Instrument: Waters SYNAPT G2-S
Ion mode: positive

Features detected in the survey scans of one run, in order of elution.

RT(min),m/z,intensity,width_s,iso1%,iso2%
11.50,110.060,2.2e2,48,-,-
11.50,153.065,1.7e2,44,-,-
11.56,705.128,1.6e3,16,-,-
11.56,706.127,1.2e3,16,-,-
11.56,181.115,4.0e2,28,-,-
11.56,360.360,3.5e2,92,-,-
11.56,333.334,3.4e2,125,-,-
11.56,121.075,2.6e2,48,-,-
11.56,228.124,2.4e2,35,-,-
11.62,152.118,6.8e2,64,-,-
11.62,333.150,4.3e2,128,-,-
11.62,166.121,4.0e2,161,-,-
11.62,175.097,4.0e2,204,-,-
11.62,175.121,3.4e2,87,-,-
11.62,356.189,3.2e2,64,-,-
11.62,140.083,2.5e2,44,-,-
11.70,631.108,1.3e3,16,-,-
11.70,375.212,1.1e3,244,-,-
11.70,136.112,7.9e2,140,-,-
11.70,718.837,4.9e2,21,-,-
11.70,134.071,4.8e2,292,-,-
11.70,838.834,4.4e2,176,-,-
11.70,155.117,3.5e2,105,-,-
11.70,166.133,3.2e2,179,-,-
11.70,556.854,2.9e2,97,-,-
11.70,588.801,2.8e2,56,-,-
11.70,422.884,2.5e2,31,-,-
11.70,844.775,2.5e2,67,-,-
11.75,317.119,2.0e3,249,-,-
11.75,148.086,1.6e3,236,-,-
11.75,162.102,1.0e3,245,-,-
11.75,144.080,6.1e2,209,-,-
11.75,165.102,5.2e2,24,-,-
11.75,153.113,5.0e2,127,-,-
11.75,161.107,4.4e2,35,-,-
11.75,410.847,3.3e2,76,-,-
11.83,273.166,2.6e3,245,-,-
11.83,485.300,7.1e2,23,33,-
11.83,634.869,6.5e2,64,-,-
11.83,255.119,5.4e2,80,-,-
11.83,150.976,5.1e2,100,-,-
11.83,287.145,4.6e2,95,-,-
11.83,221.163,3.8e2,99,-,-
11.83,136.075,3.7e2,80,-,-
11.83,157.084,3.3e2,51,-,-
11.83,177.138,3.1e2,69,-,-
11.83,189.050,2.5e2,24,-,-
11.83,350.259,2.3e2,44,-,-
11.83,463.872,2.3e2,76,-,-
11.83,255.057,2.2e2,56,-,-
11.83,358.365,2.2e2,44,-,-
11.89,666.981,1.6e3,16,52,-
11.89,213.110,1.4e3,160,-,-
11.89,213.145,8.6e2,95,-,-
11.89,297.239,7.8e2,36,-,-
11.89,787.577,7.8e2,23,63,29
11.89,640.815,4.3e2,188,-,-
11.89,421.144,4.2e2,156,-,-
11.89,845.696,3.9e2,107,-,-
11.89,368.423,3.5e2,92,-,-
11.89,337.232,3.3e2,16,-,-
11.89,249.047,2.9e2,28,-,-
11.89,205.142,2.0e2,36,-,-
11.97,123.091,1.7e3,228,-,-
11.97,150.102,1.0e3,247,-,-
11.97,289.124,5.1e2,188,-,-
11.97,304.299,5.0e2,136,-,-
11.97,194.128,4.9e2,127,-,-
11.97,779.146,4.7e2,28,-,-
11.97,381.110,4.1e2,44,-,-
11.97,174.102,3.9e2,224,-,-
11.97,199.094,3.2e2,84,-,-
11.97,362.148,2.9e2,95,-,-
11.97,551.629,2.6e2,67,-,-
11.97,205.132,2.3e2,48,-,-
12.03,758.215,1.1e3,20,69,37
12.03,109.076,9.8e2,249,-,-
12.03,282.220,7.8e2,168,-,-
12.03,274.169,7.0e2,64,-,-
12.03,582.866,6.5e2,52,-,-
12.03,125.070,5.8e2,117,-,-
12.03,190.097,5.0e2,128,-,-
12.03,399.175,4.6e2,20,-,-
12.03,203.128,4.0e2,172,-,-
12.03,289.067,3.8e2,76,-,-
12.03,160.087,2.7e2,28,-,-
12.03,257.099,2.4e2,44,-,-
12.03,241.104,2.4e2,40,-,-
12.03,165.047,2.4e2,107,-,-
12.03,412.849,2.4e2,28,-,-
12.03,239.148,1.9e2,48,-,-
12.03,284.329,1.9e2,43,-,-
12.08,110.071,1.5e3,245,-,-
12.08,467.201,1.2e3,24,31,-
12.08,139.086,6.6e2,95,-,-
12.08,483.175,6.5e2,23,-,-
12.08,148.112,5.8e2,88,-,-
12.08,666.817,4.8e2,131,-,-
12.08,167.117,4.4e2,164,-,-
12.08,761.570,4.0e2,61,-,-
12.08,761.213,2.8e2,33,-,-
12.08,216.133,2.6e2,35,-,-
12.08,220.144,2.6e2,59,-,-
12.08,175.086,2.3e2,31,-,-
12.08,181.133,1.9e2,41,-,-
12.16,194.126,4.8e2,103,-,-
12.16,178.097,3.3e2,100,-,-
12.16,206.128,3.1e2,71,-,-
12.16,682.790,2.7e2,28,-,-
12.16,449.195,2.2e2,56,-,-
12.22,354.282,1.2e3,112,-,-
12.22,149.107,6.2e2,39,-,-
12.22,193.132,5.5e2,188,-,-
12.22,227.127,4.3e2,63,-,-
12.22,190.133,4.0e2,84,-,-
12.22,123.100,2.6e2,56,-,-
12.22,299.182,2.4e2,41,-,-
12.22,264.845,2.4e2,76,-,-
12.30,537.351,1.1e3,28,-,-
12.30,696.004,5.7e2,20,-,-
12.30,151.097,5.0e2,76,-,-
12.30,192.137,3.2e2,61,-,-
12.30,126.091,3.0e2,20,-,-
12.30,204.113,2.5e2,28,-,-
12.30,244.154,2.4e2,28,-,-
12.30,231.249,2.3e2,33,-,-
12.36,332.327,6.3e2,31,-,-
12.36,698.478,4.5e2,16,92,-
12.36,172.111,3.6e2,107,-,-
12.36,439.146,3.0e2,28,-,-
12.36,183.113,2.7e2,52,-,-
12.36,150.090,2.6e2,61,-,-
12.36,283.174,2.5e2,51,-,-
12.36,145.105,2.4e2,24,-,-
12.43,371.160,1.4e3,39,28,-
12.43,387.136,6.9e2,23,-,-
12.43,236.166,6.8e2,72,-,-
12.43,204.123,5.6e2,128,-,-
12.43,124.075,4.8e2,144,-,-
12.43,152.106,4.4e2,212,-,-
12.43,249.145,3.6e2,24,-,-
12.43,182.128,3.1e2,131,-,-
12.43,289.128,2.6e2,33,-,-
12.43,349.180,2.5e2,56,-,-
12.43,192.174,2.1e2,59,-,-
12.43,269.133,2.0e2,15,-,-
12.49,133.076,4.8e2,120,-,-
12.49,120.080,3.0e2,159,-,-
12.49,329.206,2.3e2,56,-,-
12.49,782.731,2.0e2,23,-,-
12.55,360.240,7.1e2,33,-,-
12.55,153.102,5.8e2,227,-,-
12.55,127.086,4.8e2,148,-,-
12.55,150.127,4.6e2,224,-,-
12.55,191.128,4.6e2,76,-,-
12.55,134.096,3.4e2,172,-,-
12.55,229.104,3.3e2,56,-,-
12.55,206.128,3.2e2,39,-,-
12.55,130.158,3.1e2,88,-,-
12.55,121.075,3.1e2,35,-,-
12.55,347.128,3.0e2,28,-,-
12.55,104.070,2.8e2,48,-,-
12.55,175.953,2.3e2,36,-,-
12.55,275.890,2.1e2,28,-,-
12.63,339.156,1.1e3,28,-,-
12.63,387.133,5.9e2,48,-,-
12.63,355.129,5.8e2,20,-,-
12.63,270.977,4.9e2,51,-,-
12.63,441.294,4.8e2,28,-,-
12.63,114.091,4.6e2,67,-,-
12.63,151.086,4.3e2,220,-,-
12.63,303.103,3.7e2,95,-,-
12.63,285.289,3.6e2,87,-,-
12.63,250.178,3.6e2,187,-,-
12.63,444.240,3.3e2,76,-,-
12.63,202.132,3.2e2,39,-,-
12.63,333.332,3.0e2,33,-,-
12.63,162.113,2.8e2,48,-,-
12.63,443.206,2.3e2,20,-,-
12.63,156.042,2.2e2,39,-,-
12.63,235.153,2.0e2,28,-,-
12.63,351.255,1.7e2,23,-,-
12.63,818.669,1.6e2,41,-,-
12.69,261.108,1.5e3,51,-,-
12.69,125.090,9.5e2,176,-,-
12.69,138.091,5.6e2,240,-,-
12.69,154.097,5.1e2,99,-,-
12.69,164.107,3.6e2,84,-,-
12.69,191.116,3.5e2,76,-,-
12.69,336.128,3.0e2,39,-,-
12.69,217.132,2.7e2,41,-,-
12.69,172.151,2.6e2,36,-,-
12.69,264.194,2.3e2,24,-,-
12.69,337.232,2.2e2,51,-,-
12.69,445.165,1.9e2,35,-,-
12.69,694.830,1.8e2,31,-,-
12.76,271.150,9.2e2,232,-,-
12.76,216.127,6.7e2,212,-,-
12.76,177.112,6.0e2,191,-,-
12.76,147.091,5.7e2,21,-,-
